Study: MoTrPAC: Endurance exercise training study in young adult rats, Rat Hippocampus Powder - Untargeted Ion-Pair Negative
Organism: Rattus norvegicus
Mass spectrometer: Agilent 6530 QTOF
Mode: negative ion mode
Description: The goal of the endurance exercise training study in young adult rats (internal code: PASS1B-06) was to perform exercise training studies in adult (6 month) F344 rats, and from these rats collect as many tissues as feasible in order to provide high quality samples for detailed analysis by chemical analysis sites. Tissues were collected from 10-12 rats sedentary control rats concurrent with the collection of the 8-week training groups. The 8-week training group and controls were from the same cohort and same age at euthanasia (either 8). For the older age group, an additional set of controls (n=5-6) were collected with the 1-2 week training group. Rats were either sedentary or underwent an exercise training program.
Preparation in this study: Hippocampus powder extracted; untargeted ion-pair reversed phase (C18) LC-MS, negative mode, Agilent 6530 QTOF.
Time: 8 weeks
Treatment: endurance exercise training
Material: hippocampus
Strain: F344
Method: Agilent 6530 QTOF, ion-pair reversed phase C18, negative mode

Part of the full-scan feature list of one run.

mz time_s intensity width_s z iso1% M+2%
1031.048 845 1.2e3 12 - - -
1090.062 845 1.2e3 6 - - -
1024.043 845 1.1e3 7 - - -
741.809 846 4.7e3 64 - - -
656.831 846 4.5e3 41 - - -
1141.055 846 1.8e3 26 - - -
1051.040 846 1.8e3 6 - - -
1121.048 846 1.7e3 11 1 75 -
1129.059 846 1.6e3 13 - - -
1115.055 846 1.6e3 19 - - -
1063.042 846 1.6e3 15 - - -
1067.036 846 1.5e3 17 - - -
1184.077 846 1.5e3 11 - - -
1083.051 846 1.4e3 14 - - -
1025.040 846 1.4e3 15 1 89 90
1102.058 846 1.3e3 8 - - -
512.305 846 1.2e3 11 - - -
1082.058 846 1.2e3 8 - - -
1124.053 846 1.2e3 5 - - -
1086.065 846 1.1e3 8 - - -
1074.061 847 1.5e3 17 - - -
1003.033 847 1.4e3 12 - - -
1100.074 847 1.3e3 9 - - -
961.042 847 1.2e3 13 - - -
939.048 847 1.1e3 6 - - -
1125.009 849 2.2e3 24 - - -
1121.011 849 1.8e3 30 - - -
741.786 850 5.0e3 28 - - -
1041.009 850 1.8e3 28 - - -
1057.010 850 1.7e3 25 - - -
1008.992 850 1.5e3 9 - - -
956.013 850 1.3e3 14 - - -
1155.053 851 2.1e3 18 - - -
969.036 851 1.4e3 12 - - -
964.049 851 1.2e3 11 - - -
656.810 852 4.2e3 15 - - -
1141.010 852 2.4e3 27 - - -
1163.016 852 2.3e3 22 - - -
1075.011 852 2.1e3 16 - - -
1065.001 852 2.0e3 9 - - -
1131.010 852 1.9e3 17 - - -
1077.009 852 1.8e3 31 - - -
1169.017 852 1.8e3 29 - - -
997.002 852 1.7e3 21 - - -
1015.004 852 1.6e3 6 - - -
469.013 852 1.6e3 20 - - -
1019.014 852 1.4e3 6 - - -
1012.998 852 1.4e3 19 - - -
993.003 852 1.4e3 25 - - -
1045.009 852 1.4e3 29 - - -
970.998 852 1.3e3 6 - - -
957.000 852 1.2e3 7 - - -
910.982 852 1.2e3 13 - - -
1108.066 853 1.8e3 12 - - -
979.037 853 1.5e3 8 - - -
943.027 853 1.4e3 7 - - -
946.028 853 1.3e3 7 - - -
826.762 854 5.1e3 27 - - -
996.712 854 5.1e3 27 - - -
1173.013 854 2.4e3 20 - - -
1139.013 854 2.2e3 19 - - -
1099.012 854 2.2e3 27 - - -
1055.012 854 2.0e3 21 - - -
1195.015 854 2.0e3 28 - - -
1122.033 854 1.6e3 7 - - -
546.247 854 1.5e3 9 - - -
975.005 854 1.4e3 28 - - -
984.982 854 1.4e3 14 - - -
528.456 854 1.1e3 8 - - -
739.372 855 3.1e3 7 - - -
1196.029 855 2.5e3 21 - - -
1143.010 855 2.4e3 19 - - -
1155.018 855 2.4e3 18 - - -
1179.017 855 2.4e3 19 - - -
824.346 855 2.2e3 6 - - -
1103.015 855 2.2e3 22 - - -
1189.015 855 2.2e3 28 - - -
1040.007 855 2.1e3 8 - - -
1167.019 855 2.0e3 28 - - -
1111.013 855 2.0e3 23 - - -
1147.012 855 2.0e3 11 - - -
1149.009 855 2.0e3 24 - - -
1061.008 855 1.8e3 25 - - -
1105.010 855 1.8e3 12 - - -
1039.006 855 1.8e3 24 - - -
1059.014 855 1.8e3 10 - - -
1037.007 855 1.7e3 25 - - -
1093.006 855 1.7e3 30 - - -
1026.021 855 1.6e3 14 - - -
407.253 855 1.6e3 22 - - -
1108.997 855 1.5e3 8 - - -
954.003 855 1.5e3 9 - - -
949.001 855 1.3e3 14 1 90 89
415.339 855 1.3e3 11 - - -
1119.014 856 2.4e3 18 - - -
717.391 856 2.4e3 7 - - -
1137.015 856 2.3e3 16 - - -
1113.016 856 2.1e3 14 - - -
1127.012 856 2.1e3 26 - - -
316.912 856 2.1e3 29 - - -
640.382 856 1.9e3 6 - - -
540.357 856 1.8e3 8 - - -
1044.027 856 1.8e3 20 - - -
1046.997 856 1.8e3 13 - - -
954.017 856 1.7e3 22 - - -
986.998 856 1.5e3 8 - - -
989.001 856 1.5e3 23 - - -
960.008 856 1.5e3 24 - - -
1000.023 856 1.5e3 14 - - -
918.995 856 1.4e3 25 - - -
1007.000 856 1.4e3 15 - - -
225.179 856 1.2e3 7 - - -
968.017 856 1.2e3 12 - - -
467.273 857 4.3e3 22 - - -
486.862 857 2.7e3 22 - - -
598.328 857 2.6e3 6 1 47 -
434.274 857 2.5e3 5 - - -
1100.021 857 2.3e3 32 - - -
1115.009 857 2.2e3 24 1 99 -
1102.025 857 2.2e3 21 - - -
1183.014 857 2.2e3 14 - - -
1109.007 857 2.1e3 24 - - -
1142.027 857 2.1e3 24 - - -
1151.012 857 2.1e3 23 - - -
1175.013 857 2.0e3 25 - - -
1067.006 857 2.0e3 16 1 86 100
1082.025 857 2.0e3 18 - - -
1191.015 857 2.0e3 24 - - -
1030.024 857 2.0e3 7 - - -
1134.024 857 2.0e3 26 - - -
1185.020 857 2.0e3 19 - - -
603.352 857 1.9e3 7 - - -
1080.015 857 1.9e3 26 - - -
1135.010 857 1.9e3 14 - - -
1052.017 857 1.9e3 24 - - -
1170.026 857 1.9e3 24 - - -
1063.005 857 1.8e3 29 - - -
1133.011 857 1.7e3 26 - - -
1073.008 857 1.6e3 19 - - -
1023.006 857 1.6e3 30 - - -
1017.002 857 1.5e3 29 - - -
625.336 857 1.4e3 4 - - -
909.320 857 1.3e3 6 - - -
932.000 857 1.3e3 7 - - -
920.012 857 1.2e3 24 - - -
389.986 857 1.2e3 13 - - -
987.013 857 1.2e3 29 - - -
921.007 857 1.2e3 19 - - -
1001.006 857 1.2e3 29 - - -
516.238 857 1.1e3 9 - - -
980.994 858 4.0e3 29 - - -
1122.999 858 2.4e3 17 - - -
1074.019 858 2.4e3 21 - - -
1072.019 858 2.3e3 17 - - -
1160.022 858 2.2e3 13 1 115 -
1106.015 858 2.2e3 29 1 81 -
1197.016 858 2.2e3 16 - - -
1177.013 858 2.0e3 19 - - -
1118.020 858 2.0e3 30 - - -
1056.016 858 1.8e3 12 - - -
1036.019 858 1.8e3 13 - - -
994.017 858 1.4e3 37 - - -
399.309 858 1.4e3 8 - - -
948.015 858 1.2e3 7 - - -
401.886 859 2.3e3 28 - - -
1038.005 859 2.3e3 22 - - -
1089.001 859 1.9e3 29 - - -
1085.010 859 1.9e3 23 - - -
1157.018 859 1.9e3 24 1 103 90
1066.022 859 1.9e3 32 - - -
1079.015 859 1.5e3 10 - - -
141.013 859 1.5e3 12 - - -
474.964 859 1.3e3 21 - - -
958.005 859 1.2e3 8 - - -
496.296 860 2.5e3 14 - - -
231.936 860 2.5e3 27 - - -
1168.029 860 2.1e3 22 - - -
1064.018 860 2.1e3 23 - - -
1192.030 860 2.0e3 22 - - -
1182.025 860 2.0e3 24 - - -
494.275 860 2.0e3 17 - - -
992.012 860 2.0e3 18 - - -
1165.013 860 1.9e3 24 - - -
1110.019 860 1.9e3 6 - - -
1097.017 860 1.7e3 29 - - -
1136.034 860 1.6e3 11 - - -
526.344 860 1.6e3 5 - - -
132.920 860 1.5e3 30 - - -
938.002 860 1.5e3 5 - - -
962.020 860 1.4e3 27 - - -
978.014 860 1.3e3 22 - - -
995.004 860 1.3e3 24 - - -
925.001 860 1.1e3 17 - - -
944.014 860 1.1e3 13 - - -
1176.027 861 2.3e3 30 - - -
1150.030 861 2.2e3 26 - - -
1164.025 861 2.2e3 30 - - -
1030.014 861 2.1e3 23 - - -
1148.026 861 2.1e3 33 - - -
1144.020 861 2.0e3 27 - - -
1033.011 861 1.9e3 11 1 100 -
1081.012 861 1.8e3 28 - - -
998.014 861 1.7e3 24 - - -
1048.009 861 1.6e3 9 - - -
1011.001 861 1.5e3 17 - - -
1046.024 861 1.5e3 12 - - -
944.994 861 1.2e3 14 - - -
1009.018 861 1.1e3 14 - - -
1198.025 862 2.6e3 28 - - -
1090.016 862 2.2e3 29 - - -
1132.028 862 1.9e3 26 - - -
1193.019 862 1.9e3 19 - - -
1146.027 862 1.8e3 39 - - -
1159.018 862 1.8e3 21 - - -
1024.011 862 1.8e3 32 - - -
690.014 862 1.5e3 4 - - -
1010.019 862 1.5e3 7 - - -
1053.016 862 1.5e3 9 - - -
1019.013 862 1.4e3 14 - - -
1051.020 862 1.3e3 19 - - -
605.041 862 1.3e3 6 - - -
389.991 862 1.2e3 23 - - -
956.991 862 1.2e3 15 - - -
986.028 862 1.2e3 11 - - -
484.263 863 4.2e3 26 1 39 -
1136.014 863 2.3e3 17 - - -
750.386 863 2.1e3 4 - - -
1186.024 863 2.1e3 36 - - -
1096.022 863 2.1e3 25 - - -
1180.021 863 2.1e3 30 - - -
1184.029 863 2.1e3 27 - - -
1054.023 863 2.0e3 26 - - -
1156.024 863 2.0e3 30 - - -
1086.020 863 2.0e3 25 - - -
1124.025 863 2.0e3 20 - - -
1178.031 863 1.9e3 16 - - -
1092.020 863 1.8e3 33 - - -
1105.014 863 1.7e3 19 - - -
1065.013 863 1.5e3 10 - - -
350.117 863 1.3e3 6 - - -
940.013 863 1.2e3 16 - - -
481.289 863 1.2e3 22 - - -
1152.030 864 2.4e3 25 - - -
494.286 864 2.3e3 15 - - -
1020.020 864 2.3e3 30 - - -
1162.031 864 2.2e3 13 - - -
1112.020 864 2.1e3 28 - - -
542.299 864 2.0e3 30 1 48 -
1174.025 864 2.0e3 37 - - -
1084.019 864 2.0e3 17 - - -
1106.029 864 2.0e3 14 - - -
1147.014 864 1.9e3 8 - - -
1088.022 864 1.8e3 23 - - -
1069.003 864 1.8e3 18 - - -
586.312 864 1.8e3 14 - - -
996.010 864 1.7e3 13 - - -
1006.014 864 1.6e3 21 - - -
1056.023 864 1.6e3 10 - - -
1049.013 864 1.6e3 18 - - -
976.012 864 1.6e3 15 - - -
1021.005 864 1.5e3 22 - - -
440.149 864 1.5e3 6 - - -
1080.031 864 1.5e3 9 - - -
914.006 864 1.3e3 22 - - -
964.010 864 1.3e3 18 - - -
1002.998 864 1.3e3 21 - - -
435.091 864 1.3e3 4 - - -
546.257 864 1.2e3 8 - - -
774.991 864 1.1e3 4 - - -
1061.927 865 3.5e3 9 - - -
1166.028 865 2.2e3 6 - - -
1040.017 865 2.2e3 16 - - -
1172.020 865 2.1e3 30 - - -
1152.017 865 2.1e3 24 - - -
1022.015 865 1.9e3 23 - - -
1058.016 865 1.9e3 31 - - -
1128.020 865 1.9e3 21 - - -
1026.006 865 1.9e3 24 - - -
1046.011 865 1.8e3 16 - - -
1002.007 865 1.7e3 22 - - -
1060.020 865 1.7e3 17 - - -
570.315 865 1.6e3 16 - - -
545.266 865 1.4e3 24 - - -
946.003 865 1.3e3 18 1 89 -
464.122 865 1.2e3 11 - - -
934.004 865 1.2e3 12 - - -
806.997 866 4.7e3 9 1 29 18
787.229 866 2.5e3 5 1 49 -
1190.024 866 2.4e3 38 - - -
1104.017 866 2.3e3 30 - - -
1130.020 866 2.2e3 22 - - -
595.297 866 2.1e3 4 - - -
1098.020 866 2.1e3 30 - - -
1126.022 866 2.1e3 18 - - -
1140.026 866 2.1e3 22 - - -
972.014 866 2.1e3 21 1 61 72
1194.033 866 2.0e3 25 - - -
1016.010 866 2.0e3 30 - - -
1097.000 866 1.9e3 14 - - -
1094.020 866 1.8e3 38 - - -
1083.006 866 1.8e3 30 - - -
1042.013 866 1.7e3 26 - - -
872.204 866 1.7e3 8 1 80 -
1051.003 866 1.6e3 13 - - -
1127.125 866 1.4e3 5 1 75 -
1000.011 866 1.4e3 28 - - -
938.000 866 1.3e3 11 - - -
934.017 866 1.2e3 18 - - -
930.006 866 1.2e3 19 - - -
969.009 866 1.1e3 8 - - -
585.330 866 1.1e3 7 - - -
572.296 867 4.5e3 29 - - -
891.976 867 3.9e3 10 1 34 -
976.956 867 3.8e3 10 - - -
475.305 867 3.2e3 7 - - -
1146.900 867 3.2e3 9 1 36 -
801.964 867 3.1e3 6 - - -
1108.022 867 2.2e3 28 1 56 82
1160.028 867 2.1e3 22 - - -
497.295 867 2.0e3 12 - - -
1154.022 867 2.0e3 28 - - -
702.255 867 1.9e3 6 - - -
1004.004 867 1.9e3 28 - - -
957.181 867 1.8e3 6 - - -
1114.028 867 1.6e3 25 - - -
1032.021 867 1.6e3 18 - - -
990.010 867 1.5e3 23 - - -
942.017 867 1.4e3 15 - - -
1042.156 867 1.4e3 7 - - -
574.296 867 1.4e3 9 - - -
461.148 867 1.2e3 8 - - -
619.275 867 1.2e3 8 - - -
379.147 868 3.7e3 9 - - -
503.368 868 3.3e3 7 - - -
1122.018 868 2.1e3 22 - - -
857.988 868 1.7e3 5 - - -
1170.040 868 1.7e3 25 - - -
412.307 868 1.5e3 7 - - -
988.003 868 1.5e3 19 - - -
984.989 868 1.5e3 11 - - -
970.011 868 1.4e3 16 - - -
986.007 868 1.4e3 21 - - -
1119.001 868 1.4e3 10 - - -
685.256 868 1.2e3 9 - - -
1053.006 868 1.2e3 8 - - -
916.008 868 1.2e3 10 - - -
872.003 870 3.0e3 6 1 27 30
512.293 870 2.0e3 26 - - -
1188.027 870 1.9e3 25 - - -
1028.010 870 1.8e3 19 - - -
493.323 870 1.7e3 18 - - -
1038.991 870 1.3e3 9 - - -
472.323 870 1.2e3 12 - - -
893.985 870 1.1e3 16 - - -
389.298 871 4.4e3 29 - - -
544.266 871 3.3e3 20 - - -
496.301 871 3.0e3 11 1 46 -
982.000 871 2.2e3 24 - - -
1014.009 871 1.9e3 30 - - -
1010.004 871 1.6e3 13 - - -
1073.031 871 1.3e3 16 - - -
402.286 871 1.3e3 26 - - -
1166.662 872 4.1e3 27 - - -
573.299 872 2.4e3 19 - - -
205.155 872 2.0e3 6 - - -
498.282 872 1.8e3 20 - - -
1102.008 872 1.7e3 8 - - -
996.000 872 1.4e3 10 - - -
1081.686 873 4.3e3 27 - - -
489.352 873 3.1e3 11 - - -
468.272 873 2.6e3 29 - - -
886.015 873 2.0e3 5 - - -
1124.008 873 1.9e3 6 - - -
471.990 873 1.9e3 29 - - -
1110.011 873 1.8e3 6 - - -
388.235 873 1.7e3 8 - - -
1178.019 873 1.5e3 9 - - -
1005.000 873 1.3e3 14 - - -
963.005 873 1.2e3 20 - - -
491.307 873 1.2e3 13 - - -
911.996 873 1.2e3 6 - - -
1167.003 873 1.2e3 8 - - -
553.990 873 1.1e3 30 - - -
1070.020 874 1.8e3 39 - - -
1173.042 874 1.4e3 17 - - -
1103.032 874 1.3e3 13 - - -
1137.038 874 1.2e3 13 - - -
327.187 875 3.4e3 29 - - -
1138.018 875 2.0e3 23 - - -
1006.005 875 1.3e3 6 - - -
821.012 876 5.1e3 6 1 33 -
905.988 876 4.6e3 6 1 28 28
809.579 876 4.5e3 14 1 42 -
991.988 876 1.6e3 9 - - -
952.002 876 1.3e3 17 - - -
554.288 876 1.3e3 16 - - -
822.591 876 1.3e3 10 - - -
821.033 877 5.2e3 11 1 37 -
809.600 877 4.9e3 13 - - -
646.328 877 3.7e3 12 - - -
